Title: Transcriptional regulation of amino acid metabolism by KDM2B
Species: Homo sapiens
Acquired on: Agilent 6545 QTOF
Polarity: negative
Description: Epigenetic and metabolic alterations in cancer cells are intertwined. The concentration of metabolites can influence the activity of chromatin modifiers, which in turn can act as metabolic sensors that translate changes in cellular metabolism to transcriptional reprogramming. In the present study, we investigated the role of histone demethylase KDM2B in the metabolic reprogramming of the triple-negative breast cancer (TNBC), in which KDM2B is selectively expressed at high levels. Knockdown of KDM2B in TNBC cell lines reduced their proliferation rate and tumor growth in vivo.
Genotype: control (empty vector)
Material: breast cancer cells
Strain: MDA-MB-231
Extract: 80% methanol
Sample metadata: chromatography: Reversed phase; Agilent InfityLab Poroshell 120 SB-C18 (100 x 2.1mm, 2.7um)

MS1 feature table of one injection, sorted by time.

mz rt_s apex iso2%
201.1490 762 8.7e4 -
543.0469 762 6.1e4 -
573.0565 762 5.7e4 -
456.0168 762 5.2e4 -
477.0378 763 9.8e4 -
517.0304 764 6.4e4 -
244.0013 764 6.3e4 -
303.1811 764 5.0e4 -
376.9859 765 2.1e5 -
312.9909 765 9.3e4 -
272.1867 765 7.9e4 -
209.1537 765 6.9e4 -
331.0015 765 1.2e5 -
447.0280 766 1.9e5 -
298.9937 766 1.6e5 -
173.0447 766 8.8e4 -
310.9944 766 8.3e4 -
247.0277 767 1.3e5 -
199.0161 767 6.1e4 -
325.0089 767 1.8e5 -
555.0299 767 5.6e4 -
258.9154 768 2.3e5 -
506.1780 768 7.8e4 -
597.0399 768 5.1e4 -
285.1711 769 5.2e4 -
356.9986 770 2.1e5 -
229.0085 771 7.1e4 -
287.1502 771 6.5e4 -
235.0970 772 2.3e5 -
339.0073 772 1.4e5 -
423.0078 772 4.6e5 27
871.4926 772 4.0e5 39
407.0153 772 1.7e5 -
372.1340 772 1.4e5 -
431.0161 772 1.4e5 -
399.0266 772 1.4e5 -
378.0777 772 1.3e5 -
381.0167 772 1.2e5 -
288.1821 772 1.1e5 -
347.2047 772 7.7e4 -
399.2026 772 5.9e4 -
583.0221 772 5.2e4 -
569.0050 772 5.1e4 -
391.0008 773 4.7e5 -
485.3587 773 4.6e5 -
342.1009 773 3.1e5 -
419.0320 773 2.6e5 -
348.2007 773 2.2e5 -
259.0009 773 2.0e5 -
300.1348 773 2.0e5 -
411.0075 773 1.5e5 -
445.0114 773 1.4e5 -
429.0374 773 1.4e5 -
513.0194 773 1.3e5 -
265.0326 773 1.3e5 -
397.0102 773 1.3e5 -
399.0084 773 1.3e5 -
349.0123 773 1.2e5 -
427.0212 773 1.2e5 -
493.0504 773 9.8e4 -
507.3411 773 9.6e4 -
178.0170 773 8.2e4 -
257.1758 773 7.3e4 -
225.1489 773 7.1e4 -
585.2847 773 7.0e4 -
340.1526 773 6.7e4 -
302.1313 773 6.5e4 -
573.0201 773 5.5e4 -
593.0256 773 5.0e4 -
380.0760 773 4.9e4 -
421.0116 774 1.7e5 -
461.0433 774 1.3e5 -
390.1066 774 1.1e5 -
327.0064 774 9.2e4 -
493.0121 774 8.9e4 -
509.0447 774 8.3e4 -
489.0382 774 8.2e4 -
244.9848 774 7.9e4 -
297.1467 774 6.5e4 -
264.1584 774 6.5e4 -
268.9851 774 6.1e4 -
575.0174 774 4.8e4 -
264.9911 775 1.1e5 -
425.0244 775 1.1e5 -
459.0282 775 8.6e4 -
509.0248 775 8.6e4 -
294.0644 775 4.9e4 -
517.0126 776 7.7e4 -
347.1967 777 1.8e5 -
431.0325 777 1.3e5 -
408.9913 777 2.4e5 -
193.0992 777 2.3e5 -
173.0447 777 8.4e4 -
302.9870 778 1.0e5 -
252.9900 779 8.7e4 -
96.9681 779 3.0e5 -
309.1707 779 5.3e4 -
260.9161 779 4.9e4 -
250.9945 780 1.5e5 -
332.0415 780 8.9e4 -
96.9586 781 3.0e5 -
368.9987 781 1.5e5 -
527.0356 781 1.2e5 -
259.0489 781 9.5e4 -
315.0075 781 9.5e4 -
533.0052 781 9.4e4 -
489.0000 781 7.1e4 -
531.2443 781 6.5e4 -
301.1659 782 1.8e5 -
299.1866 782 1.1e5 -
541.0499 782 7.3e4 -
206.0497 782 5.1e4 -
273.1707 783 2.0e5 -
279.1271 783 7.8e4 -
272.1865 783 5.5e4 -
363.0072 784 1.4e5 -
281.1427 784 6.6e4 -
469.0302 784 3.1e5 -
304.2128 784 1.4e5 -
344.9969 784 1.4e5 -
230.0536 784 6.6e4 -
318.1463 785 2.4e5 -
223.1336 785 1.7e5 -
431.0146 785 1.4e5 -
357.1745 785 6.0e4 -
548.9998 785 5.8e4 -
247.0000 786 1.5e5 -
406.9958 786 1.3e5 -
311.0127 786 6.2e4 -
493.0118 787 8.5e4 -
248.8868 787 5.0e4 -
245.0016 788 9.3e4 -
224.9945 788 6.2e4 -
483.0093 789 2.4e5 -
374.9893 789 2.3e5 -
338.9881 789 1.8e5 -
471.0086 789 1.5e5 -
524.2439 789 8.5e4 -
403.0010 789 2.1e5 -
370.9951 789 2.1e5 -
515.0147 789 2.0e5 -
361.0097 789 1.9e5 -
449.0229 789 1.9e5 -
397.0102 789 1.5e5 -
458.9892 789 1.3e5 -
103.9187 789 1.1e5 -
367.0011 789 1.1e5 -
320.8861 789 7.6e4 -
145.9405 789 7.4e4 -
269.0016 789 4.9e4 -
455.0138 790 3.9e5 -
437.2409 790 3.8e5 -
440.9984 790 3.2e5 -
102.9474 790 2.7e5 -
465.0171 790 2.5e5 -
439.0024 790 1.6e5 -
479.0343 790 1.6e5 -
545.0251 790 1.3e5 -
488.2373 790 1.2e5 -
173.1171 790 1.2e5 -
595.0205 790 1.2e5 -
472.2224 790 1.1e5 -
577.0322 790 1.1e5 -
521.0057 790 8.5e4 -
525.0190 790 8.4e4 -
591.0483 790 7.5e4 -
288.0347 790 7.4e4 -
310.9940 790 6.5e4 -
470.0329 790 5.4e4 -
289.1777 790 5.0e4 -
487.0205 791 4.1e5 -
437.0224 791 3.6e5 -
473.0044 791 2.7e5 -
451.0389 791 2.6e5 -
322.9939 791 2.0e5 -
417.0173 791 2.0e5 -
481.0120 791 1.6e5 -
531.0088 791 1.4e5 -
495.0291 791 1.4e5 -
501.1872 791 1.1e5 -
463.0027 791 1.1e5 -
1170.7549 791 1.0e5 -
489.0180 791 9.3e4 -
313.1482 791 7.6e4 -
573.0557 791 7.1e4 -
575.0173 791 7.0e4 -
215.0088 791 6.4e4 -
207.9305 791 5.8e4 -
506.0136 791 5.2e4 -
501.0359 792 2.4e5 -
497.0240 792 2.0e5 -
365.0044 792 1.5e5 -
443.0147 792 1.4e5 -
366.1667 792 6.2e4 -
304.0520 792 2.6e5 -
350.9883 792 1.3e5 -
457.0303 792 1.2e5 -
255.1602 792 1.2e5 -
431.2289 793 4.0e5 -
189.9306 793 2.1e5 -
337.0089 793 1.9e5 -
477.0172 793 1.2e5 -
317.0028 793 1.1e5 -
529.0298 794 1.7e5 -
463.0215 794 1.4e5 -
511.0403 794 1.4e5 -
559.0419 794 9.6e4 -
431.0325 794 1.2e5 -
334.9936 794 1.2e5 -
563.0153 794 1.1e5 -
285.1712 795 9.8e4 -
268.9852 795 7.9e4 -
271.1912 796 7.7e4 -
333.0769 797 2.8e5 -
264.9909 798 1.9e5 -
393.0625 798 1.8e5 -
429.0164 798 1.2e5 -
96.9681 799 3.0e5 -
396.9916 799 1.4e5 -
533.0051 799 1.4e5 -
251.1261 799 1.0e5 -
549.0385 799 6.8e4 -
239.0595 799 1.6e5 -
283.1008 800 2.7e5 -
320.2081 800 8.0e4 -
375.0065 801 1.5e5 -
351.0084 801 1.3e5 -
463.0026 801 1.1e5 -
173.0447 801 9.0e4 -
488.0241 801 6.2e4 -
287.1864 801 5.3e4 -
187.1331 801 2.1e5 -
348.0880 801 2.0e5 -
301.1659 801 1.7e5 -
103.9187 801 1.0e5 -
394.0926 801 6.4e4 -
285.2073 802 9.5e4 -
206.0496 802 5.9e4 -
243.1601 803 2.5e5 -
354.9999 803 2.1e5 -
266.1149 803 5.8e4 -
605.0261 803 5.5e4 -
329.2332 804 2.6e5 -
374.9891 806 1.8e5 -
461.0058 806 1.1e5 -
541.0504 806 7.9e4 -
281.1431 806 5.9e4 -
395.0143 807 1.2e5 -
201.1125 807 5.5e4 -
399.0074 808 1.3e5 -
495.0275 808 1.1e5 -
213.1493 809 6.9e4 -
355.0199 810 2.2e5 -
396.9916 810 1.5e5 -
325.1842 810 1.0e5 -
239.1288 811 4.2e5 -
338.9883 811 1.3e5 -
283.0011 811 6.1e4 -
195.1379 811 5.0e4 -
290.0695 811 6.9e4 -
407.0134 812 1.2e5 -
273.1707 812 5.9e4 -
133.0108 813 9.2e4 -
380.9976 813 1.2e5 -
603.0490 813 5.0e4 -
525.0559 814 8.5e4 -
279.1268 814 5.7e4 -
325.1481 814 2.0e5 -
243.1601 814 1.8e5 -
527.0158 814 8.4e4 -
659.0353 814 6.2e4 -
312.9912 814 5.7e4 -
573.0181 814 5.3e4 -
485.0243 815 1.5e5 -
425.0052 815 1.2e5 -
394.9941 815 1.1e5 -
599.0346 815 5.5e4 -
485.1940 816 2.6e5 -
354.9999 816 1.8e5 -
513.0360 816 1.2e5 -
397.0103 816 1.2e5 -
581.0060 816 8.2e4 -
228.9895 816 7.1e4 -
258.9155 817 2.6e5 -
463.0026 817 1.1e5 -
381.0164 817 1.0e5 -
326.9884 817 9.7e4 -
575.0533 817 7.4e4 -
206.0497 817 5.3e4 -
239.0667 818 1.4e5 -
323.0134 819 1.6e5 -
485.0041 819 1.3e5 -
215.1647 819 2.5e5 -
355.1759 819 1.6e5 -
613.0114 819 7.8e4 -
345.1473 819 6.6e4 -
377.1581 819 4.9e4 -
575.0170 820 7.4e4 -
435.0079 820 2.1e5 -
475.0205 820 1.3e5 -
431.0146 820 1.2e5 -
270.1712 820 1.0e5 -
641.0441 821 5.0e4 -
243.1790 822 4.9e4 -
393.0172 822 9.6e4 -
313.1482 823 9.2e4 -
281.0454 823 6.4e4 -
312.9917 823 6.2e4 -
332.9978 823 9.7e4 -
615.0093 823 6.2e4 -
377.0043 824 1.0e5 -
314.9879 824 5.2e4 -
248.0242 824 3.9e5 -
348.9912 824 8.7e4 -
243.1601 824 6.9e4 -
311.0125 824 5.2e4 -
419.0135 825 1.5e5 -
565.0494 825 1.4e5 -
206.9399 825 5.6e4 -
352.8709 826 6.0e4 -
375.0531 826 3.0e5 -
287.0122 826 5.8e4 -
334.8803 826 5.5e4 -
429.0164 828 1.2e5 -
290.1398 828 8.6e4 -
267.1602 828 6.1e4 -
519.0261 829 2.8e5 -
380.9975 829 1.2e5 -
573.0376 829 6.6e4 -
329.2332 829 6.1e4 -
565.0128 829 1.3e5 -
447.0082 829 1.3e5 -
360.9911 829 1.1e5 -
609.0374 829 8.1e4 -
396.9916 830 1.3e5 -
316.9842 830 1.2e5 -
337.1634 830 5.2e4 -
505.0113 831 3.1e5 -
537.0164 831 2.5e5 -
551.0335 831 2.2e5 -
392.9975 831 1.4e5 -
539.0346 831 9.5e4 -
603.0097 831 5.1e4 -
224.0922 831 3.2e5 -
565.0491 831 1.4e5 -
481.0294 831 1.4e5 -
283.1912 831 1.3e5 -
383.0142 831 9.9e4 -
338.9885 831 8.7e4 -
645.0160 831 7.2e4 -
591.0476 831 7.2e4 -
623.0534 831 4.9e4 -
599.0340 832 6.4e4 -
533.0430 834 1.8e5 -
457.0111 834 1.3e5 -
490.9960 835 1.6e5 -
360.9906 835 1.5e5 -
518.1774 835 1.4e5 -
507.0272 835 1.1e5 -
307.0417 835 4.6e5 -
249.0210 835 3.9e5 -
503.0151 835 1.4e5 -
488.9993 835 1.1e5 -
569.0236 836 2.1e5 -
531.0263 836 1.5e5 -
461.0054 836 1.3e5 -
543.0461 836 1.1e5 -
394.9942 836 1.1e5 -
375.0061 836 1.1e5 -
545.0433 836 1.0e5 -
365.0044 836 8.0e4 -
301.2019 836 5.6e4 -
657.0585 836 5.3e4 -
419.0135 837 1.4e5 -
527.0146 837 1.1e5 -
160.9754 837 9.4e4 -
157.0147 837 7.6e4 -
243.1601 837 4.8e4 -
467.0135 837 1.8e5 -
547.0220 837 1.7e5 -
591.0300 837 6.9e4 -
538.0211 837 4.9e4 -
321.0565 838 1.4e5 -
431.0142 838 1.1e5 -
382.9945 838 9.1e4 -
187.1332 838 8.7e4 -
355.0003 839 1.6e5 -
565.0121 839 1.5e5 -
381.0165 839 1.0e5 -
428.9975 839 9.6e4 -
336.1454 839 8.2e4 -
627.0287 839 7.7e4 -
339.0072 839 7.6e4 -
303.0562 839 7.3e4 -
613.0334 839 6.9e4 -
603.0487 839 6.0e4 -
287.2229 839 1.4e5 -
162.0186 839 1.3e5 -
513.0360 839 1.3e5 -
575.0531 839 8.1e4 -
